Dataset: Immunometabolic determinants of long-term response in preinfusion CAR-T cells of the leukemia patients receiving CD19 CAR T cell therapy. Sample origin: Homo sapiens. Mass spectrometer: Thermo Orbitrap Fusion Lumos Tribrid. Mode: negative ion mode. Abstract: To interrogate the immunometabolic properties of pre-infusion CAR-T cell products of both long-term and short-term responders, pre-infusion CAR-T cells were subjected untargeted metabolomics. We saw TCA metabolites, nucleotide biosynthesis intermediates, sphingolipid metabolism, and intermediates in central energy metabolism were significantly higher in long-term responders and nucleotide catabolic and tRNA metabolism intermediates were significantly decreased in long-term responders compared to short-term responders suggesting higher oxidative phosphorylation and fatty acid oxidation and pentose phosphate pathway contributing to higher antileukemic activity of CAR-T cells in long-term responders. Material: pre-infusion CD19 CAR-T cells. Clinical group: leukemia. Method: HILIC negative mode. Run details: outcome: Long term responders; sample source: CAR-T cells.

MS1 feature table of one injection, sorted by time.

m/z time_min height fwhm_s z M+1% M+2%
141.0043 7.20 3.5e4 6 - - -
307.0275 7.20 3.2e4 6 - - -
110.0359 7.20 2.7e4 8 - - -
565.1038 7.21 2.6e5 9 1 20 7
373.0662 7.21 6.4e4 7 - - -
730.1145 7.21 2.8e4 9 - - -
72.9930 7.22 1.3e5 7 - - -
257.0154 7.22 2.9e4 10 - - -
255.0556 7.23 2.3e5 3 - - -
88.0040 7.23 2.2e5 7 - - -
115.0400 7.23 2.0e5 10 - - -
337.0589 7.23 9.8e4 4 - - -
266.0815 7.23 7.2e4 7 - - -
419.0623 7.23 6.9e4 4 - - -
237.0729 7.23 5.8e4 3 - - -
88.0670 7.23 4.6e4 4 - - -
150.0673 7.23 4.5e4 5 - - -
433.1340 7.23 3.9e4 3 - - -
501.0652 7.23 3.9e4 3 - - -
515.1368 7.23 3.8e4 3 - - -
324.0647 7.23 3.6e4 13 - - -
208.9838 7.23 3.1e4 46 - - -
583.0683 7.23 2.8e4 3 - - -
106.0775 7.24 5.1e4 6 - - -
202.4765 7.25 7.1e4 3 - - -
499.1682 7.25 3.0e4 5 - - -
402.1007 7.26 8.2e4 16 - - -
604.9560 7.26 4.6e4 12 - - -
129.0557 7.27 1.7e5 4 - - -
156.9908 7.27 7.3e4 51 - - -
237.1174 7.27 3.1e4 4 - - -
73.0294 7.27 1.4e5 15 - - -
98.0247 7.27 1.2e5 7 - - -
103.0037 7.27 9.7e4 5 - - -
88.0040 7.28 2.2e5 3 - - -
101.0244 7.28 1.2e5 9 - - -
249.0612 7.28 4.7e4 10 - - -
522.8972 7.28 4.0e4 10 - - -
202.4724 7.29 9.3e4 4 - - -
127.0149 7.29 8.5e4 109 - - -
522.9522 7.29 6.4e4 14 - - -
440.9491 7.30 8.7e4 13 - - -
197.9637 7.30 5.5e4 12 - - -
72.9931 7.31 1.7e5 6 - - -
143.0712 7.31 1.3e5 18 - - -
116.9285 7.31 1.0e5 8 - - -
331.0645 7.31 3.0e4 6 - - -
116.0254 7.32 1.9e5 9 - - -
95.0251 7.32 1.1e5 12 - - -
133.0142 7.32 9.2e4 4 - - -
93.0094 7.32 6.7e4 99 - - -
100.0040 7.33 1.5e5 118 - - -
135.0300 7.33 6.1e4 8 - - -
205.2069 7.33 2.7e4 9 - - -
116.9285 7.34 1.3e5 3 - - -
115.0513 7.34 6.2e4 15 - - -
178.2918 7.34 4.7e4 7 - - -
202.0611 7.35 3.1e5 10 - - -
115.0400 7.35 2.0e5 2 - - -
88.0040 7.36 2.3e5 5 - - -
158.9391 7.36 6.1e4 31 - - -
79.9572 7.36 1.8e5 4 - - -
201.6860 7.36 1.5e5 6 - - -
91.0302 7.36 1.4e5 8 - - -
579.1755 7.36 1.2e5 3 1 17 -
202.0486 7.36 1.1e5 4 - - -
475.1902 7.36 9.3e4 3 - - -
267.0653 7.36 7.4e4 19 - - -
333.0738 7.36 6.9e4 8 - - -
211.0754 7.36 5.8e4 6 - - -
743.1822 7.36 4.3e4 3 - - -
236.5916 7.36 4.1e4 3 - - -
156.0302 7.36 3.6e4 16 - - -
79.9552 7.36 3.6e4 6 - - -
375.1268 7.36 3.4e4 4 - - -
287.0517 7.36 3.0e4 9 - - -
519.0137 7.36 2.8e4 5 - - -
278.9873 7.36 2.7e4 16 - - -
72.9931 7.37 2.2e5 37 - - -
235.0760 7.37 1.3e5 4 - - -
143.0713 7.37 1.2e5 28 - - -
202.0449 7.37 9.7e4 6 - - -
661.1792 7.37 8.4e4 5 1 43 -
489.0337 7.37 8.4e4 3 1 25 -
335.0893 7.37 7.6e4 3 - - -
259.0729 7.37 7.4e4 3 - - -
453.1037 7.37 7.2e4 5 - - -
133.0142 7.37 7.0e4 4 - - -
337.0509 7.37 3.1e4 4 - - -
399.0813 7.37 2.9e4 9 - - -
474.9944 7.37 2.8e4 7 - - -
459.0568 7.37 2.8e4 8 - - -
128.0353 7.38 1.6e5 5 - - -
122.9758 7.38 1.3e5 15 - - -
98.0247 7.38 1.2e5 10 - - -
202.0508 7.39 9.5e4 4 - - -
111.0200 7.41 2.8e5 49 1 6 -
128.0353 7.42 1.6e5 8 - - -
202.4751 7.42 1.2e5 8 - - -
99.0088 7.42 7.4e4 32 - - -
